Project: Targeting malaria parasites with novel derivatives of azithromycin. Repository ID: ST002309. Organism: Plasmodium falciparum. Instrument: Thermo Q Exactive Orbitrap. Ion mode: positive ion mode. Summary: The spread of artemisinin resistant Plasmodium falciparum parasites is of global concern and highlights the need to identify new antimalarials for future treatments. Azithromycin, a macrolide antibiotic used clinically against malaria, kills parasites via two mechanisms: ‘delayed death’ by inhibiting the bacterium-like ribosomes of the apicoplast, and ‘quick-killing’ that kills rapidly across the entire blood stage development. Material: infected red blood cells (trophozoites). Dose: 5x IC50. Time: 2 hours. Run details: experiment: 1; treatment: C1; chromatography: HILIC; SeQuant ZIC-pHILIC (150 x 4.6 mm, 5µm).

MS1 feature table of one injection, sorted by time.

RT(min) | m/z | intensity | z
6.66 | 495.883 | 4.5e4 | -
6.66 | 664.348 | 3.1e4 | -
6.69 | 831.812 | 9.5e4 | -
6.69 | 748.329 | 3.0e4 | -
6.69 | 435.855 | 2.7e4 | -
6.71 | 1114.758 | 3.5e4 | -
6.73 | 464.883 | 1.4e5 | -
6.73 | 570.847 | 8.7e4 | -
6.74 | 758.820 | 9.6e4 | -
6.74 | 717.831 | 3.1e4 | -
6.74 | 1178.733 | 3.0e4 | -
6.74 | 788.543 | 2.9e4 | -
6.76 | 885.794 | 2.9e4 | -
6.78 | 778.829 | 1.1e5 | -
6.78 | 257.150 | 4.1e4 | -
6.78 | 801.313 | 3.0e4 | -
6.81 | 312.217 | 2.8e4 | -
6.83 | 1136.742 | 4.8e4 | -
6.89 | 508.847 | 4.8e4 | -
6.91 | 862.811 | 5.8e4 | -
6.91 | 274.934 | 5.2e4 | -
6.93 | 442.901 | 6.0e4 | -
6.93 | 861.615 | 2.6e4 | 1
6.94 | 130.159 | 5.5e4 | -
6.96 | 239.127 | 4.7e4 | -
6.96 | 189.123 | 4.7e4 | -
6.96 | 241.154 | 4.4e4 | -
6.96 | 885.293 | 3.3e4 | -
6.96 | 217.180 | 3.1e4 | -
6.96 | 251.164 | 3.0e4 | -
6.98 | 906.772 | 4.5e4 | -
6.98 | 327.008 | 4.3e4 | -
7.01 | 884.793 | 1.5e5 | -
7.01 | 384.221 | 2.6e4 | -
7.04 | 946.793 | 6.6e4 | 1
7.04 | 1030.777 | 6.5e4 | -
7.04 | 218.110 | 3.3e4 | -
7.06 | 675.338 | 2.8e4 | 2
7.08 | 927.286 | 2.7e4 | -
7.11 | 276.196 | 8.4e4 | -
7.11 | 759.320 | 2.7e4 | -
7.13 | 486.868 | 9.1e4 | -
7.13 | 329.005 | 4.2e4 | -
7.13 | 280.162 | 3.6e4 | -
7.13 | 428.425 | 3.1e4 | -
7.14 | 165.055 | 3.3e4 | -
7.14 | 1032.755 | 2.6e4 | -
7.18 | 224.100 | 3.3e4 | -
7.19 | 383.217 | 1.1e5 | -
7.19 | 358.918 | 9.9e4 | -
7.19 | 221.117 | 3.2e4 | -
7.23 | 380.874 | 1.2e5 | -
7.23 | 205.086 | 3.7e4 | -
7.24 | 393.311 | 4.9e4 | -
7.24 | 235.137 | 2.5e4 | -
7.26 | 822.798 | 4.8e4 | -
7.26 | 116.107 | 2.6e4 | -
7.26 | 310.243 | 2.6e4 | -
7.28 | 199.169 | 5.3e4 | -
7.28 | 358.893 | 5.3e4 | -
7.28 | 193.143 | 3.1e4 | -
7.28 | 313.143 | 2.6e4 | -
7.29 | 229.191 | 3.1e4 | -
7.29 | 142.123 | 3.0e4 | -
7.31 | 405.199 | 9.1e4 | 1
7.31 | 261.121 | 4.2e4 | -
7.31 | 730.543 | 3.7e4 | 1
7.32 | 340.881 | 2.0e5 | -
7.32 | 365.206 | 5.3e4 | -
7.32 | 313.175 | 3.8e4 | -
7.32 | 202.217 | 2.7e4 | -
7.32 | 251.185 | 2.7e4 | -
7.32 | 725.555 | 2.7e4 | -
7.34 | 158.154 | 7.4e4 | -
7.34 | 212.936 | 6.1e4 | -
7.34 | 497.338 | 5.9e4 | -
7.34 | 211.133 | 5.6e4 | -
7.34 | 861.613 | 5.3e4 | -
7.34 | 357.282 | 4.8e4 | -
7.34 | 163.133 | 4.2e4 | -
7.34 | 231.185 | 4.1e4 | -
7.34 | 304.248 | 3.7e4 | -
7.34 | 167.107 | 3.7e4 | -
7.36 | 400.244 | 1.8e5 | 1
7.36 | 703.574 | 1.4e5 | 1
7.36 | 192.138 | 1.4e5 | -
7.36 | 738.623 | 6.8e4 | -
7.36 | 143.118 | 6.4e4 | -
7.36 | 256.165 | 6.2e4 | -
7.36 | 246.133 | 4.0e4 | -
7.36 | 217.180 | 3.8e4 | -
7.36 | 183.102 | 3.7e4 | -
7.36 | 344.227 | 3.5e4 | -
7.36 | 212.149 | 3.5e4 | -
7.36 | 193.133 | 3.1e4 | -
7.37 | 239.139 | 1.7e5 | 1
7.37 | 177.055 | 1.5e5 | -
7.37 | 252.928 | 1.1e5 | -
7.37 | 114.091 | 8.4e4 | -
7.37 | 172.170 | 8.1e4 | -
7.37 | 160.133 | 3.8e4 | -
7.37 | 432.284 | 2.6e4 | -
7.39 | 234.134 | 2.0e5 | -
7.39 | 146.980 | 9.6e4 | -
7.39 | 230.248 | 9.4e4 | -
7.42 | 373.232 | 1.6e5 | -
7.43 | 453.088 | 1.9e5 | -
7.49 | 226.180 | 1.8e5 | -
7.49 | 452.358 | 1.7e5 | -
7.53 | 242.284 | 1.3e5 | -
7.54 | 875.504 | 1.4e5 | 1
7.54 | 580.776 | 1.3e5 | -
7.54 | 1109.522 | 1.2e5 | -
7.54 | 416.307 | 1.0e5 | -
7.54 | 459.272 | 9.5e4 | -
7.56 | 400.244 | 1.4e5 | -
7.56 | 566.761 | 1.3e5 | 2
7.56 | 564.284 | 1.1e5 | -
7.57 | 277.272 | 6.9e4 | -
7.57 | 272.295 | 5.9e4 | -
7.59 | 144.982 | 1.7e5 | -
7.59 | 786.598 | 1.0e5 | -
7.59 | 333.334 | 9.6e4 | -
7.59 | 813.682 | 8.2e4 | -
7.59 | 822.793 | 7.8e4 | -
7.59 | 210.047 | 6.0e4 | -
7.59 | 555.772 | 5.6e4 | -
7.59 | 784.579 | 4.9e4 | -
7.59 | 759.572 | 4.1e4 | -
7.59 | 392.287 | 2.9e4 | -
7.60 | 788.615 | 1.8e5 | -
7.60 | 506.873 | 6.9e4 | -
7.60 | 393.864 | 5.6e4 | -
7.60 | 116.070 | 5.1e4 | -
7.60 | 690.345 | 3.5e4 | -
7.62 | 146.980 | 8.9e4 | -
7.62 | 147.076 | 8.8e4 | -
7.62 | 360.166 | 7.9e4 | -
7.62 | 851.469 | 3.9e4 | -
7.64 | 210.113 | 6.3e4 | -
7.64 | 214.253 | 5.2e4 | -
7.64 | 211.105 | 5.0e4 | -
7.64 | 885.793 | 4.9e4 | -
7.64 | 151.032 | 4.8e4 | -
7.65 | 696.817 | 4.3e4 | -
7.65 | 815.695 | 3.7e4 | -
7.65 | 128.958 | 3.1e4 | -
7.65 | 633.850 | 2.9e4 | -
7.67 | 413.859 | 1.2e5 | -
7.67 | 1094.749 | 7.8e4 | -
7.67 | 227.206 | 3.2e4 | -
7.68 | 124.039 | 1.4e5 | -
7.68 | 579.864 | 1.1e5 | -
7.68 | 762.591 | 7.4e4 | -
7.68 | 969.774 | 4.1e4 | -
7.70 | 1083.759 | 4.7e4 | -
7.70 | 600.406 | 3.1e4 | -
7.70 | 760.788 | 2.7e4 | -
7.72 | 1063.746 | 4.2e4 | -
7.72 | 675.338 | 4.0e4 | -
7.73 | 789.617 | 1.1e5 | 1
7.73 | 787.601 | 4.3e4 | -
7.73 | 183.065 | 3.6e4 | -
7.73 | 170.092 | 3.6e4 | -
7.73 | 230.079 | 3.1e4 | -
7.75 | 130.966 | 4.7e4 | -
7.75 | 430.322 | 4.0e4 | -
7.75 | 412.796 | 3.9e4 | -
7.75 | 1262.711 | 3.4e4 | -
7.76 | 734.568 | 4.4e4 | -
7.78 | 340.294 | 4.6e4 | -
7.78 | 1011.765 | 3.4e4 | -
7.78 | 790.320 | 3.2e4 | -
7.78 | 190.127 | 3.2e4 | -
7.78 | 614.811 | 3.1e4 | -
7.78 | 193.142 | 2.6e4 | -
7.78 | 969.275 | 2.5e4 | -
7.78 | 340.095 | 2.5e4 | -
7.80 | 612.836 | 5.9e4 | -
7.80 | 200.139 | 5.3e4 | -
7.80 | 150.027 | 5.3e4 | -
7.80 | 592.828 | 4.6e4 | -
7.80 | 559.857 | 4.3e4 | -
7.80 | 783.569 | 4.0e4 | -
7.80 | 810.595 | 3.6e4 | -
7.80 | 193.095 | 3.6e4 | -
7.80 | 217.180 | 3.3e4 | -
7.81 | 134.081 | 1.0e5 | -
7.81 | 937.773 | 7.4e4 | -
7.81 | 342.265 | 4.2e4 | -
7.81 | 349.264 | 3.3e4 | -
7.83 | 304.300 | 1.9e5 | -
7.83 | 190.086 | 3.2e4 | -
7.84 | 1220.719 | 6.4e4 | -
7.84 | 424.316 | 4.8e4 | -
7.84 | 885.293 | 4.1e4 | -
7.84 | 748.330 | 3.6e4 | -
7.84 | 130.123 | 3.2e4 | -
7.84 | 294.207 | 3.0e4 | -
7.86 | 310.139 | 7.0e4 | -
7.86 | 251.164 | 4.8e4 | -
7.86 | 173.165 | 3.8e4 | -
7.86 | 664.348 | 3.7e4 | -
7.86 | 130.050 | 2.5e4 | -
7.88 | 895.784 | 6.7e4 | -
7.88 | 172.170 | 6.5e4 | -
7.88 | 466.842 | 5.6e4 | -
7.88 | 241.154 | 5.0e4 | -
7.88 | 759.820 | 4.4e4 | -
7.88 | 706.338 | 3.8e4 | -
7.88 | 1032.751 | 3.6e4 | -
7.88 | 168.066 | 3.4e4 | -
7.88 | 1242.702 | 3.3e4 | -
7.88 | 453.892 | 3.2e4 | -
7.88 | 340.427 | 3.0e4 | -
7.89 | 227.214 | 4.1e4 | -
7.89 | 453.218 | 3.9e4 | -
7.89 | 1167.736 | 3.7e4 | -
7.91 | 305.303 | 6.1e4 | -
7.91 | 864.783 | 4.2e4 | -
7.91 | 340.176 | 4.1e4 | -
7.91 | 227.129 | 3.8e4 | -
7.91 | 291.142 | 3.4e4 | -
7.93 | 283.140 | 7.1e4 | -
7.93 | 272.233 | 5.4e4 | -
7.93 | 332.121 | 5.0e4 | -
7.93 | 874.301 | 4.2e4 | -
7.93 | 227.138 | 3.7e4 | -
7.93 | 172.133 | 3.4e4 | -
7.93 | 814.686 | 3.4e4 | -
7.94 | 227.218 | 4.4e4 | -
7.96 | 1116.733 | 4.7e4 | -
7.96 | 1125.745 | 4.0e4 | -
7.96 | 365.205 | 3.3e4 | -
7.97 | 590.855 | 1.1e5 | -
7.97 | 759.318 | 4.6e4 | -
7.97 | 832.311 | 4.4e4 | -
7.97 | 592.800 | 4.0e4 | -
7.97 | 431.813 | 3.5e4 | -
7.97 | 581.836 | 3.4e4 | -
7.97 | 172.096 | 2.9e4 | -
7.99 | 979.766 | 5.5e4 | -
8.01 | 100.112 | 8.5e4 | -
8.01 | 1147.730 | 5.2e4 | -
8.01 | 435.854 | 3.4e4 | -
8.02 | 256.300 | 5.1e4 | -
8.02 | 332.257 | 2.9e4 | -
8.02 | 424.317 | 2.6e4 | -
8.02 | 812.303 | 2.6e4 | -
8.04 | 383.217 | 8.0e4 | -
8.04 | 927.284 | 4.6e4 | -
8.04 | 156.102 | 3.9e4 | -
8.04 | 241.116 | 3.0e4 | -
8.05 | 1011.267 | 3.8e4 | -
8.05 | 422.891 | 3.8e4 | -
8.05 | 177.055 | 3.4e4 | -
8.05 | 277.179 | 3.1e4 | -
8.07 | 279.159 | 1.8e5 | -
8.07 | 179.107 | 7.6e4 | -
8.07 | 762.591 | 5.9e4 | -
8.07 | 330.187 | 5.0e4 | -
8.07 | 148.039 | 4.4e4 | -
8.07 | 167.053 | 3.5e4 | -
8.07 | 675.337 | 3.4e4 | -
8.09 | 532.259 | 1.4e5 | -
8.09 | 300.706 | 3.7e4 | -
8.09 | 212.060 | 3.6e4 | -
8.09 | 435.331 | 3.6e4 | -
8.09 | 310.243 | 3.4e4 | -
8.10 | 227.212 | 4.9e4 | -
8.12 | 223.096 | 1.8e5 | -
8.12 | 721.367 | 9.8e4 | -
8.12 | 220.137 | 4.2e4 | -
8.12 | 885.794 | 3.1e4 | -
8.12 | 805.349 | 3.0e4 | -
8.13 | 734.567 | 3.3e4 | -
8.13 | 352.754 | 2.8e4 | -
8.15 | 362.742 | 5.0e4 | -
8.15 | 497.337 | 4.5e4 | -
8.15 | 1116.736 | 3.3e4 | -
8.17 | 281.189 | 9.6e4 | -
8.17 | 659.366 | 6.7e4 | 1
8.17 | 236.073 | 5.2e4 | -
8.17 | 205.086 | 4.0e4 | -
8.17 | 722.369 | 3.7e4 | -
8.17 | 743.347 | 3.7e4 | -
8.17 | 183.101 | 3.6e4 | -
8.17 | 383.169 | 3.6e4 | -
8.18 | 677.377 | 6.8e4 | -
8.18 | 244.263 | 5.9e4 | -
8.18 | 212.122 | 5.6e4 | -
8.18 | 484.745 | 4.4e4 | -
8.20 | 575.247 | 6.5e4 | -
8.20 | 1011.764 | 5.0e4 | -
8.20 | 424.317 | 4.8e4 | -
8.20 | 436.152 | 4.6e4 | -
8.21 | 719.098 | 3.5e4 | -
8.23 | 499.826 | 3.4e4 | -
8.23 | 498.402 | 3.2e4 | -
8.25 | 885.292 | 3.8e4 | -
8.26 | 247.144 | 5.7e4 | -
8.26 | 172.133 | 4.3e4 | -
8.26 | 302.565 | 3.9e4 | -
8.26 | 260.160 | 3.9e4 | -
8.28 | 927.285 | 4.3e4 | -
8.28 | 433.248 | 3.8e4 | -
8.28 | 224.100 | 3.1e4 | -
8.28 | 130.123 | 2.5e4 | -
8.29 | 1032.751 | 4.2e4 | -
8.29 | 344.200 | 4.2e4 | -
8.29 | 622.356 | 3.3e4 | -
8.29 | 357.177 | 3.0e4 | -
8.29 | 313.143 | 2.7e4 | -
8.31 | 393.864 | 4.0e4 | -
8.31 | 696.819 | 4.0e4 | -
8.31 | 262.118 | 3.3e4 | -
8.31 | 163.133 | 3.0e4 | -
8.31 | 1095.251 | 2.7e4 | 2
8.33 | 747.830 | 1.5e5 | -
8.33 | 195.065 | 5.5e4 | -
8.33 | 1116.738 | 3.6e4 | -
8.33 | 969.276 | 3.6e4 | -
8.33 | 832.813 | 3.4e4 | -
8.33 | 1000.276 | 3.3e4 | -
8.33 | 833.780 | 3.2e4 | -
8.33 | 412.795 | 2.8e4 | -
8.33 | 644.340 | 2.8e4 | -
8.33 | 1209.728 | 2.8e4 | -
8.33 | 580.366 | 2.7e4 | -
8.34 | 590.856 | 1.2e5 | -
8.34 | 404.201 | 6.3e4 | -
8.34 | 145.142 | 3.6e4 | -
8.34 | 686.331 | 3.6e4 | -
8.34 | 453.258 | 2.7e4 | -
8.36 | 199.169 | 4.9e4 | -
8.36 | 539.848 | 4.0e4 | -
8.36 | 847.471 | 3.8e4 | -
8.36 | 130.966 | 3.7e4 | -
8.36 | 765.366 | 3.5e4 | -
8.36 | 874.803 | 2.7e4 | -
8.37 | 758.820 | 1.5e5 | -
8.37 | 340.191 | 4.6e4 | -
8.37 | 251.186 | 3.4e4 | -
8.37 | 88.076 | 3.4e4 | -
8.37 | 1179.727 | 2.7e4 | -
8.39 | 842.801 | 1.8e5 | -
8.39 | 142.086 | 4.3e4 | -
8.39 | 251.164 | 4.2e4 | -
8.39 | 150.027 | 4.2e4 | -
8.39 | 1200.716 | 4.1e4 | -
8.39 | 208.938 | 3.9e4 | -
8.39 | 284.222 | 3.7e4 | -
8.39 | 1262.711 | 3.6e4 | -
8.39 | 1053.257 | 3.6e4 | -
8.39 | 235.118 | 2.5e4 | -
8.41 | 1052.759 | 1.4e5 | -
8.41 | 171.149 | 6.7e4 | -
8.41 | 1158.721 | 5.3e4 | -
8.41 | 1116.067 | 3.1e4 | -
8.42 | 130.050 | 3.4e4 | -
8.42 | 248.114 | 3.2e4 | -
8.42 | 401.287 | 3.1e4 | -
8.42 | 912.790 | 3.1e4 | -
8.42 | 227.194 | 2.5e4 | -
8.44 | 134.027 | 5.7e4 | -
8.44 | 250.118 | 5.2e4 | -
8.44 | 287.117 | 5.0e4 | -
8.44 | 1242.705 | 2.5e4 | -
8.45 | 276.196 | 7.9e4 | -
8.45 | 979.767 | 7.1e4 | -
8.45 | 495.883 | 5.3e4 | -
8.45 | 340.327 | 5.1e4 | -
8.45 | 220.118 | 5.1e4 | -
8.45 | 916.293 | 4.0e4 | -
8.45 | 453.893 | 3.5e4 | -
8.45 | 252.144 | 3.0e4 | -
8.47 | 387.187 | 5.8e4 | -
8.47 | 1042.264 | 3.2e4 | -
8.47 | 1032.093 | 3.1e4 | -
8.47 | 193.142 | 3.1e4 | -
8.49 | 780.801 | 4.9e4 | -
8.49 | 1147.728 | 3.8e4 | -
8.49 | 759.821 | 3.2e4 | -
8.49 | 213.177 | 3.0e4 | -
8.50 | 875.775 | 3.3e4 | -
8.50 | 686.332 | 3.2e4 | -
8.52 | 317.171 | 5.9e4 | -
8.52 | 703.498 | 4.6e4 | -
8.52 | 239.127 | 4.2e4 | -
8.52 | 874.303 | 4.2e4 | -
8.52 | 1116.731 | 3.9e4 | -
8.52 | 814.686 | 3.1e4 | 1
8.52 | 294.206 | 2.9e4 | -
8.54 | 268.104 | 1.7e5 | 1
8.54 | 612.836 | 4.4e4 | -
8.54 | 227.138 | 4.3e4 | -
8.54 | 453.238 | 3.1e4 | -
8.54 | 231.124 | 2.6e4 | -
8.54 | 812.302 | 2.6e4 | -
8.55 | 247.111 | 1.8e5 | -
